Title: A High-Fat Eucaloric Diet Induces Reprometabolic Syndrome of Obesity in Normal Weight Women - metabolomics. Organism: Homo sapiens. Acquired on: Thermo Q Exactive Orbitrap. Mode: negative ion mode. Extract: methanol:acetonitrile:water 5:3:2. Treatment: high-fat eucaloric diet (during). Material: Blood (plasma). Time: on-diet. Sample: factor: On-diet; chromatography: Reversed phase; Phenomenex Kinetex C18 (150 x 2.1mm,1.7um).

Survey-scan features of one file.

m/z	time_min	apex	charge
125.071	1.80	7.2e4	-
371.190	1.80	6.1e4	-
211.134	1.80	5.0e4	-
465.226	1.80	5.0e4	-
148.039	1.80	4.8e4	-
197.154	1.80	4.2e4	-
130.094	1.80	3.8e4	-
124.039	1.80	3.4e4	-
171.077	1.80	3.1e4	-
117.018	1.80	3.0e4	-
144.922	1.80	3.1e5	-
76.968	1.80	2.4e5	-
213.025	1.80	1.6e5	-
206.897	1.80	1.3e5	-
215.165	1.80	1.2e5	-
595.290	1.80	1.2e5	-
227.041	1.80	1.1e5	-
495.297	1.80	1.0e5	-
289.184	1.80	9.8e4	-
190.954	1.80	9.4e4	-
362.970	1.80	7.6e4	-
297.141	1.80	7.3e4	-
178.902	1.80	7.2e4	-
294.620	1.80	6.0e4	-
116.961	1.80	5.9e4	-
123.979	1.80	4.2e4	-
529.206	1.80	3.9e4	-
211.170	1.80	3.8e4	-
269.176	1.80	3.7e4	-
253.108	1.81	2.2e5	2
213.149	1.81	1.9e5	-
235.101	1.81	1.3e5	-
282.208	1.81	1.3e5	-
169.159	1.81	1.2e5	-
269.132	1.81	1.2e5	-
159.084	1.81	1.2e5	-
249.153	1.81	7.4e4	-
183.175	1.81	6.6e4	-
145.923	1.81	3.9e4	-
87.007	1.81	2.5e5	-
395.190	1.81	1.9e5	1
256.847	1.81	8.5e4	-
243.067	1.81	4.0e4	-
92.032	1.81	3.4e4	-
279.127	1.81	3.4e4	-
157.068	1.82	3.3e5	-
447.135	1.82	1.6e5	-
229.181	1.82	9.0e4	-
122.974	1.82	7.0e4	-
197.190	1.82	5.8e4	-
303.200	1.82	5.5e4	-
219.088	1.82	5.0e4	-
200.910	1.82	3.3e4	-
201.149	1.83	3.2e5	-
448.307	1.83	2.3e5	1
227.165	1.83	1.4e5	-
338.660	1.83	1.4e5	2
161.063	1.83	1.1e5	-
412.967	1.83	1.0e5	-
237.116	1.83	9.7e4	-
217.062	1.83	7.0e4	-
142.982	1.83	6.1e4	-
257.176	1.83	5.1e4	-
89.023	1.83	3.9e5	-
624.316	1.83	2.9e5	1
171.138	1.83	2.3e5	-
216.853	1.83	2.1e5	-
221.085	1.83	1.6e5	-
241.181	1.83	1.1e5	-
287.064	1.83	9.4e4	-
192.911	1.83	7.3e4	-
277.034	1.83	7.0e4	-
495.274	1.83	7.0e4	-
680.343	1.83	6.9e4	-
196.901	1.83	6.5e4	-
366.673	1.83	5.8e4	-
99.044	1.83	5.6e4	-
158.118	1.83	5.2e4	-
185.082	1.83	4.7e4	-
158.986	1.83	4.6e4	-
297.083	1.83	4.4e4	-
167.107	1.83	4.4e4	-
141.055	1.83	4.3e4	-
117.931	1.83	4.1e4	-
156.066	1.83	2.8e4	-
135.970	1.84	3.2e5	-
223.101	1.84	2.5e5	-
177.094	1.84	2.0e5	-
101.023	1.84	2.0e5	-
93.000	1.84	1.7e5	-
383.987	1.84	1.4e5	-
241.057	1.84	1.2e5	-
343.995	1.84	1.2e5	-
329.047	1.84	1.1e5	-
118.917	1.84	7.7e4	-
122.024	1.84	6.6e4	-
116.922	1.84	5.4e4	-
190.050	1.84	5.0e4	-
104.952	1.84	4.2e4	-
108.995	1.84	4.0e4	-
98.938	1.84	3.1e4	-
159.047	1.84	2.9e4	-
99.924	1.84	1.9e5	-
116.933	1.84	1.3e5	-
255.196	1.84	5.9e4	-
71.012	1.85	3.9e5	-
195.905	1.85	1.9e5	-
243.197	1.85	1.2e5	-
163.079	1.85	1.1e5	-
85.028	1.85	9.3e4	-
172.062	1.85	9.1e4	-
127.039	1.85	8.9e4	-
198.078	1.85	8.4e4	-
164.082	1.85	8.1e4	-
314.649	1.85	7.6e4	-
158.071	1.85	7.4e4	-
176.082	1.85	7.2e4	-
161.082	1.85	7.0e4	-
193.090	1.85	5.2e4	-
108.044	1.85	4.3e4	-
115.075	1.85	3.2e5	-
434.991	1.85	1.6e5	1
391.027	1.85	6.0e4	-
377.077	1.86	4.0e5	-
353.032	1.86	2.6e5	1
375.053	1.86	2.5e5	-
323.039	1.86	2.0e5	-
423.028	1.86	1.8e5	-
380.051	1.86	1.4e5	-
416.981	1.86	1.4e5	-
451.248	1.86	1.1e5	-
431.048	1.86	8.9e4	-
329.234	1.86	8.2e4	-
297.037	1.86	7.0e4	-
74.989	1.86	6.5e4	-
156.000	1.86	5.6e4	-
257.212	1.86	5.5e4	-
327.218	1.86	3.9e4	-
321.027	1.86	2.7e5	-
347.047	1.86	1.8e5	-
367.086	1.86	1.2e5	-
435.020	1.86	1.1e5	-
142.050	1.86	8.0e4	-
327.094	1.86	5.0e4	-
160.935	1.86	5.0e4	-
321.081	1.87	3.8e5	-
357.014	1.87	2.9e5	1
115.039	1.87	2.8e5	-
343.140	1.87	2.6e5	-
297.135	1.87	2.1e5	-
209.085	1.87	1.6e5	-
134.957	1.87	1.5e5	-
116.931	1.87	1.4e5	-
383.007	1.87	1.4e5	-
162.019	1.87	1.0e5	-
278.051	1.87	1.0e5	-
289.077	1.87	9.2e4	-
357.155	1.87	8.7e4	-
389.014	1.87	7.0e4	-
271.192	1.87	5.7e4	-
198.931	1.87	5.1e4	-
359.011	1.87	3.9e5	1
180.972	1.87	3.2e5	-
243.179	1.87	3.1e5	-
353.071	1.87	2.8e5	-
71.271	1.87	2.5e5	-
118.931	1.87	2.4e5	-
152.967	1.87	2.3e5	-
116.932	1.87	2.1e5	-
116.923	1.87	1.9e5	-
381.048	1.87	1.8e5	1
76.967	1.87	1.8e5	-
489.147	1.87	1.7e5	-
482.262	1.87	1.4e5	-
271.228	1.87	1.3e5	-
194.988	1.87	1.2e5	-
378.996	1.87	1.2e5	-
268.072	1.87	1.2e5	-
452.279	1.87	1.1e5	-
215.009	1.87	1.0e5	-
369.045	1.87	1.0e5	-
426.999	1.87	9.8e4	-
185.154	1.87	8.9e4	-
243.078	1.87	8.7e4	-
310.164	1.87	8.7e4	-
279.049	1.87	8.6e4	-
249.116	1.87	8.6e4	-
348.001	1.87	8.0e4	-
262.059	1.87	7.1e4	-
381.102	1.87	6.3e4	-
445.009	1.87	6.2e4	-
571.095	1.87	5.9e4	-
167.071	1.87	5.8e4	-
217.853	1.87	5.7e4	-
309.153	1.87	5.4e4	-
505.233	1.88	4.0e5	-
425.130	1.88	2.7e5	1
184.915	1.88	2.5e5	-
128.034	1.88	2.4e5	-
222.066	1.88	2.1e5	-
346.050	1.88	2.1e5	-
116.923	1.88	1.9e5	-
72.008	1.88	1.9e5	-
521.119	1.88	1.9e5	1
382.956	1.88	1.6e5	-
135.044	1.88	1.6e5	-
384.953	1.88	1.3e5	-
269.069	1.88	1.2e5	-
517.269	1.88	1.2e5	-
143.070	1.88	1.1e5	-
369.029	1.88	1.0e5	-
65.141	1.88	1.0e5	-
315.182	1.88	9.8e4	-
196.946	1.88	9.5e4	-
507.157	1.88	8.9e4	-
74.775	1.88	8.4e4	-
263.132	1.88	6.7e4	-
304.070	1.88	6.6e4	-
117.931	1.88	6.2e4	-
461.153	1.88	6.2e4	-
337.009	1.88	5.6e4	-
329.109	1.88	5.5e4	-
389.237	1.88	5.4e4	-
313.239	1.88	5.2e4	-
511.129	1.88	4.5e4	-
215.165	1.89	1.6e5	-
537.238	1.89	1.1e5	-
203.056	1.89	9.6e4	-
125.023	1.89	6.8e4	-
590.311	1.89	6.4e4	-
281.089	1.89	2.0e5	-
308.066	1.89	1.7e5	-
321.174	1.89	1.6e5	-
243.071	1.89	1.1e5	-
223.046	1.89	8.5e4	-
131.070	1.89	5.5e4	-
99.007	1.89	4.9e4	-
664.348	1.90	2.7e5	1
276.054	1.90	2.6e5	1
780.417	1.90	1.6e5	1
324.094	1.90	1.2e5	-
269.212	1.90	1.1e5	-
309.062	1.90	1.0e5	-
626.331	1.90	9.1e4	-
137.023	1.90	6.6e4	-
288.091	1.90	6.2e4	-
167.107	1.90	4.9e4	-
189.058	1.90	4.6e4	-
126.030	1.90	4.5e4	-
619.289	1.90	2.6e5	-
182.988	1.90	1.6e5	-
595.290	1.90	1.2e5	-
222.071	1.90	1.1e5	-
595.495	1.90	1.0e5	-
105.018	1.90	9.9e4	-
113.023	1.90	9.8e4	-
117.054	1.90	7.9e4	-
155.070	1.90	7.0e4	-
149.060	1.90	5.8e4	-
116.893	1.90	5.8e4	-
248.080	1.91	2.6e5	2
551.254	1.91	2.3e5	1
297.065	1.91	2.1e5	-
556.352	1.91	8.2e4	-
662.332	1.91	6.8e4	-
253.144	1.91	6.5e4	-
183.067	1.91	5.5e4	-
650.368	1.91	4.8e4	-
291.200	1.91	3.7e5	-
225.062	1.91	2.3e5	-
211.046	1.91	2.1e5	-
116.924	1.91	1.9e5	-
524.300	1.91	1.5e5	1
132.899	1.91	8.9e4	-
166.040	1.91	8.6e4	-
409.236	1.91	6.9e4	-
137.891	1.91	6.3e4	-
155.107	1.91	4.8e4	-
101.059	1.92	1.6e5	-
196.901	1.92	6.4e4	-
378.242	1.92	5.0e4	-
190.073	1.92	5.0e4	-
135.894	1.92	1.9e5	-
634.337	1.92	1.6e5	-
223.028	1.92	1.4e5	-
114.935	1.92	1.3e5	-
622.335	1.92	1.0e5	-
480.310	1.92	1.0e5	-
127.014	1.92	7.2e4	-
169.086	1.92	6.9e4	-
449.255	1.92	6.6e4	-
636.351	1.92	5.8e4	-
744.410	1.92	5.3e4	-
111.044	1.92	4.8e4	-
131.070	1.92	4.8e4	-
305.161	1.92	4.2e4	-
144.922	1.93	3.8e5	-
138.018	1.93	3.6e5	-
243.160	1.93	2.6e5	-
129.054	1.93	2.5e5	-
115.919	1.93	2.4e5	-
87.044	1.93	1.2e5	-
241.039	1.93	1.2e5	-
612.261	1.93	1.1e5	-
172.040	1.93	1.1e5	-
299.259	1.93	7.5e4	-
802.524	1.93	6.5e4	-
291.145	1.93	6.2e4	-
117.045	1.93	5.2e4	-
243.197	1.93	5.1e4	-
74.989	1.93	5.1e4	-
556.326	1.94	2.7e5	1
397.227	1.94	1.6e5	-
261.026	1.94	1.0e5	-
255.160	1.94	8.0e4	-
313.115	1.94	7.5e4	-
115.006	1.94	6.3e4	-
221.131	1.94	6.0e4	-
501.282	1.94	4.7e4	-
139.039	1.94	4.5e4	-
524.279	1.94	2.2e5	-
99.924	1.94	2.1e5	-
305.216	1.94	1.7e5	-
156.066	1.94	1.6e5	-
704.379	1.94	1.5e5	1
162.099	1.94	1.4e5	-
323.190	1.94	1.4e5	-
151.039	1.94	1.3e5	-
253.093	1.94	1.3e5	-
305.033	1.94	1.2e5	-
720.897	1.94	9.9e4	2
597.305	1.94	9.8e4	-
783.502	1.94	9.4e4	-
251.113	1.94	9.2e4	-
449.130	1.94	8.0e4	-
588.331	1.94	7.1e4	-
393.172	1.94	6.5e4	-
229.181	1.94	6.3e4	-
284.104	1.94	6.3e4	-
183.012	1.94	6.0e4	-
329.197	1.94	5.9e4	-
635.340	1.94	5.6e4	-
826.525	1.94	5.6e4	-
223.125	1.95	1.1e5	-
101.932	1.95	6.5e4	-
145.922	1.95	4.4e4	-
367.216	1.95	7.2e4	-
253.217	1.95	4.2e4	-
800.509	1.96	7.0e4	-
183.102	1.96	6.7e4	-
674.485	1.96	5.9e4	-
856.507	1.96	5.1e4	-
222.121	1.96	3.6e5	-
208.105	1.96	2.5e5	1
407.208	1.96	2.5e5	1
165.091	1.96	2.3e5	-
297.120	1.96	2.2e5	-
307.195	1.96	1.8e5	-
201.149	1.96	1.8e5	-
632.319	1.96	1.7e5	-
405.192	1.96	1.4e5	-
761.582	1.96	1.0e5	1
303.200	1.96	5.8e4	-
699.497	1.96	5.7e4	-
504.311	1.96	5.6e4	-
238.098	1.96	5.3e4	-
183.067	1.96	4.6e4	-
108.005	1.96	4.1e4	-
747.567	1.97	2.4e5	1
806.499	1.97	2.3e5	1
337.206	1.97	2.0e5	-
782.499	1.97	2.0e5	-
580.326	1.97	1.6e5	1
500.279	1.97	1.5e5	-
576.295	1.97	9.9e4	-
525.282	1.97	6.9e4	-
830.496	1.97	6.5e4	-
295.086	1.97	5.7e4	-
349.205	1.97	4.7e4	-
848.509	1.97	4.6e4	-
678.400	1.97	3.8e4	-
694.395	1.97	3.6e4	-
150.001	1.98	2.8e5	-
850.524	1.98	9.5e4	-
381.232	1.98	7.8e4	-
646.335	1.98	6.9e4	-
636.262	1.98	6.2e4	-
205.107	1.98	5.7e4	-
199.133	1.98	1.8e5	-
161.035	1.98	6.2e4	-
633.322	1.98	5.6e4	-
333.208	1.99	3.4e5	-
139.039	1.99	4.8e4	-
305.180	1.99	4.7e4	-
168.988	1.99	4.5e4	-
321.211	2.00	8.9e4	-
351.221	2.00	6.7e4	-
708.410	2.00	6.3e4	-
833.518	2.00	3.9e5	1
283.192	2.00	2.5e5	1
